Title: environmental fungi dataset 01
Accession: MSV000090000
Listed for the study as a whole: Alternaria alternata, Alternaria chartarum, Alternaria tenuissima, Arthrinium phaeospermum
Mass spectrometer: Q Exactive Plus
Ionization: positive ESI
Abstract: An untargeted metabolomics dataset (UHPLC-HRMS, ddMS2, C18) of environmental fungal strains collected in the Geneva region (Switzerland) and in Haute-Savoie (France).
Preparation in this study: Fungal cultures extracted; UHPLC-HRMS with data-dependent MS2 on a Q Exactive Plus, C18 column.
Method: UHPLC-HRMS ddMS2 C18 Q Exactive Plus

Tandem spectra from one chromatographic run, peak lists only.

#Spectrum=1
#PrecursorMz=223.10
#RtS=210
73.048, 5.7
91.058, 9.5
121.029, 4.5
149.024, 100.0
177.055, 31.6
207.032, 9.1
209.012, 24.3

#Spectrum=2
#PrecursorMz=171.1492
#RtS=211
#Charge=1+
55.055, 8.9
69.071, 5.1
72.045, 58.3
83.086, 18.0
88.953, 2.5
89.072, 60.2
97.008, 6.7
126.956, 3.5
130.008, 3.8
144.966, 3.8
147.963, 2.5
148.019, 7.7
171.149, 100.0

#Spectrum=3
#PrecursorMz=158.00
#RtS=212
78.998, 15.3
97.008, 50.3
106.992, 27.6
125.003, 100.0
139.018, 5.2
148.019, 3.2

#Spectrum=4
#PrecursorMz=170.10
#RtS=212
55.935, 8.9
72.938, 2.6
88.969, 7.3
92.050, 12.7
93.058, 19.7
105.956, 2.4
114.972, 3.4
128.951, 52.5
128.971, 3.2
146.962, 48.9
146.980, 8.1
170.097, 100.0

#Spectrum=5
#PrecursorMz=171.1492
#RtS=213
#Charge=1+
53.940, 2.7
55.055, 10.3
67.004, 2.3
69.071, 5.0
72.045, 59.5
83.086, 12.4
89.072, 57.6
97.008, 6.1
126.956, 3.7
130.008, 2.8
144.966, 3.8
148.019, 7.3
171.149, 100.0

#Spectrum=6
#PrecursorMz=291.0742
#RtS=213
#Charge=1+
191.016, 12.5
209.027, 5.0
235.005, 26.7
246.158, 2.9
250.030, 2.3
253.016, 12.3
268.039, 10.2
291.074, 100.0

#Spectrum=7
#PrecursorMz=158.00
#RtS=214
78.998, 13.5
97.008, 52.0
106.992, 27.8
125.003, 100.0
139.018, 4.8

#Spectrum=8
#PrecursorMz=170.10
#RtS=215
55.935, 11.2
70.958, 2.3
88.969, 6.7
92.050, 13.7
93.058, 19.7
114.971, 2.5
128.951, 53.3
128.971, 3.1
146.961, 44.9
146.980, 8.0
170.096, 100.0

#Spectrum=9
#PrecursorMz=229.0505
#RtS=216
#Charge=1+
66.991, 16.6
171.966, 5.3
213.957, 5.5
229.051, 100.0

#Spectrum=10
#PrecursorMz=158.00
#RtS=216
78.998, 14.1
97.008, 49.7
106.992, 27.3
125.003, 100.0
139.018, 5.2

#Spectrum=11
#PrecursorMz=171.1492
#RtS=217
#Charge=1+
55.055, 9.7
69.071, 3.6
72.045, 55.8
83.086, 15.0
88.953, 2.8
89.072, 58.6
97.008, 3.6
126.956, 3.0
130.008, 3.2
144.966, 2.7
148.018, 6.0
171.149, 100.0

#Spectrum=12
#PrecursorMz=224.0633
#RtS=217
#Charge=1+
58.066, 4.1
93.070, 18.6
96.938, 14.2
102.949, 11.4
114.948, 14.0
132.959, 22.4
137.964, 8.9
143.016, 3.5
149.023, 3.6
150.027, 9.7
153.959, 8.6
155.975, 61.0
156.982, 26.0
165.055, 4.2
174.993, 12.4
177.956, 46.9
178.058, 3.5
182.962, 3.5
200.972, 100.0
208.033, 9.3
210.012, 24.5
224.064, 85.6

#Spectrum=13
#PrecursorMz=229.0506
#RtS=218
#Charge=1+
76.969, 3.1
195.137, 4.0
229.051, 100.0

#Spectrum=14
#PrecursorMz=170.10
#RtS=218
55.935, 8.9
70.959, 3.1
88.969, 8.1
92.050, 13.7
93.058, 20.7
114.972, 2.9
128.951, 50.6
128.971, 2.8
146.961, 44.1
146.981, 8.6
170.096, 100.0

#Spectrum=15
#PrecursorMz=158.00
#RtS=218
78.998, 14.8
97.008, 51.4
106.992, 27.9
125.003, 100.0
139.018, 4.9
148.019, 3.1

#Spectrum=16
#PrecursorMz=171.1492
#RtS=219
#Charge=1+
55.055, 10.3
69.071, 4.5
72.045, 54.7
83.086, 16.5
89.072, 58.9
97.008, 6.2
126.956, 4.4
130.008, 2.8
144.966, 3.2
147.964, 2.6
148.018, 7.3
171.149, 100.0

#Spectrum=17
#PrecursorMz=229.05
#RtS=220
73.088, 4.4
105.132, 4.2
116.071, 5.3
147.002, 3.7
163.081, 3.8
229.051, 100.0

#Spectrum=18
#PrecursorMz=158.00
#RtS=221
78.998, 14.6
97.008, 51.6
106.992, 27.1
125.003, 100.0
139.018, 4.6
148.018, 3.7
158.003, 3.1

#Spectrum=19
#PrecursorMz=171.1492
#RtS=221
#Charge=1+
55.055, 11.1
67.004, 2.4
69.071, 3.5
72.045, 53.0
83.086, 15.8
89.072, 52.2
97.008, 5.9
120.024, 2.1
126.955, 3.6
130.008, 2.8
148.019, 7.5
171.149, 100.0

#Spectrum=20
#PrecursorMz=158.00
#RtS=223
78.998, 15.0
97.008, 47.6
106.992, 26.1
125.003, 100.0
139.018, 4.6
148.019, 3.1

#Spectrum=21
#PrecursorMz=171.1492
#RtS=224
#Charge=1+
53.940, 2.6
55.055, 9.3
69.071, 3.5
72.045, 51.4
83.086, 16.3
88.953, 3.3
89.072, 59.5
97.008, 6.5
120.024, 2.4
126.955, 3.2
128.951, 2.3
130.008, 3.0
144.966, 3.2
147.964, 2.4
148.019, 5.1
171.149, 100.0

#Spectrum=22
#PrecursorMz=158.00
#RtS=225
78.998, 15.1
97.008, 47.8
106.992, 27.1
125.003, 100.0
139.018, 4.9
148.019, 3.3

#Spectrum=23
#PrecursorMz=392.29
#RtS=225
57.071, 12.3
71.086, 17.5
72.090, 4.9
121.029, 3.4
149.024, 100.0
150.027, 44.6
167.034, 15.7
168.037, 6.8
280.163, 3.7

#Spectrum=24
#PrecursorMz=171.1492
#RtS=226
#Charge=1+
53.940, 2.5
55.055, 11.4
69.071, 2.7
72.045, 52.6
83.086, 14.2
89.072, 58.0
97.008, 4.7
120.024, 3.1
126.956, 2.5
130.008, 4.0
144.966, 4.0
148.019, 7.9
171.149, 100.0

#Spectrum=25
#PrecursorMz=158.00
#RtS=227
78.998, 14.9
97.008, 51.5
106.992, 28.5
125.003, 100.0
139.018, 4.7
148.019, 3.4

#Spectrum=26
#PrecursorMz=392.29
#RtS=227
57.071, 10.7
71.086, 15.6
72.090, 4.6
121.029, 4.0
149.024, 100.0
150.027, 47.3
167.034, 16.2
168.037, 7.9
280.163, 4.0

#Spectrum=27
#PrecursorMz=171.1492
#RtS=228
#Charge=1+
55.055, 11.2
69.071, 5.2
72.045, 55.7
83.086, 14.8
89.072, 58.0
97.008, 6.7
120.024, 2.3
126.956, 4.0
130.008, 2.3
135.117, 2.3
144.966, 2.3
148.018, 6.0
171.149, 100.0

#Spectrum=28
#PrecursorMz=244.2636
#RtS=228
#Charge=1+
57.071, 12.3
62.061, 16.5
71.086, 8.6
85.102, 3.7
116.972, 0.9
150.188, 0.8
244.264, 100.0

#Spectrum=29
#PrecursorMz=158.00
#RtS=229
78.998, 14.1
97.008, 49.3
106.992, 26.1
125.003, 100.0
139.018, 4.8
148.018, 3.1

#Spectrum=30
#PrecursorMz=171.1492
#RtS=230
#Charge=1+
55.055, 11.5
69.071, 5.8
72.045, 55.9
83.086, 14.7
89.072, 64.7
97.008, 5.2
120.024, 3.0
126.955, 3.4
130.008, 2.8
144.966, 2.9
148.019, 7.3
153.127, 2.6
171.149, 100.0
